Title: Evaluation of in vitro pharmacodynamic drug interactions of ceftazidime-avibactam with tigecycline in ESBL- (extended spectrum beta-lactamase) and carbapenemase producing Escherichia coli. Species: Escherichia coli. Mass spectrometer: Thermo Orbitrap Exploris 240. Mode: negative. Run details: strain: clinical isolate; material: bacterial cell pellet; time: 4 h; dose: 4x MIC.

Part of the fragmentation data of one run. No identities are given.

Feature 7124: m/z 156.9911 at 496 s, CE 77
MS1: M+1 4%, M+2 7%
Masse 59.0140, Int. 1000

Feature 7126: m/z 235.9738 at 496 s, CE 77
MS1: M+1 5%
Masse 52.0731, Int. 74 / Masse 59.0139, Int. 1000 / Masse 89.9572, Int. 70 / Masse 128.8553, Int. 71 / Masse 191.9855, Int. 72

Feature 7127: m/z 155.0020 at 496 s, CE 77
Masse 45.0319, Int. 1000 / Masse 45.3229, Int. 854 / Masse 55.9228, Int. 795 / Masse 61.0886, Int. 702 / Masse 73.2956, Int. 785 / Masse 95.4020, Int. 874

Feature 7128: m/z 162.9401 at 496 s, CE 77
Masse 47.6478, Int. 103 / Masse 47.8839, Int. 104 / Masse 48.7483, Int. 105 / Masse 61.9884, Int. 1000

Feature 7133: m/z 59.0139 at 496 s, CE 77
Masse 59.0141, Int. 1000

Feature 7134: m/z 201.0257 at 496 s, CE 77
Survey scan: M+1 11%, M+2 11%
Masse 59.0139, Int. 1000 / Masse 157.0359, Int. 69 / Masse 201.0250, Int. 57

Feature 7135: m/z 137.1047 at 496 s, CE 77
Masse 62.0612, Int. 51 / Masse 94.9807, Int. 48 / Masse 137.1048, Int. 1000

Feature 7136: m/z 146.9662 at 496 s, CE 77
Masse 42.0898, Int. 52 / Masse 45.9936, Int. 50 / Masse 56.2869, Int. 46 / Masse 61.9885, Int. 1000 / Masse 62.7744, Int. 44 / Masse 78.7377, Int. 46

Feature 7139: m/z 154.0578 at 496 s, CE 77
Masse 47.9995, Int. 1000 / Masse 59.5451, Int. 133 / Masse 74.3157, Int. 128 / Masse 103.9717, Int. 133

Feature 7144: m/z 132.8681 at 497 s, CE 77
Masse 53.9595, Int. 40 / Masse 59.0138, Int. 69 / Masse 63.9795, Int. 38 / Masse 132.8681, Int. 1000

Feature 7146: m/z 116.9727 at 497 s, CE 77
Masse 71.0504, Int. 110 / Masse 73.0296, Int. 1000 / Masse 99.0087, Int. 112 / Masse 103.1272, Int. 90

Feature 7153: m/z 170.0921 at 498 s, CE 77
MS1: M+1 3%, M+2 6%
Masse 43.0285, Int. 355 / Masse 72.0095, Int. 790 / Masse 153.0658, Int. 1000 / Masse 170.0928, Int. 704
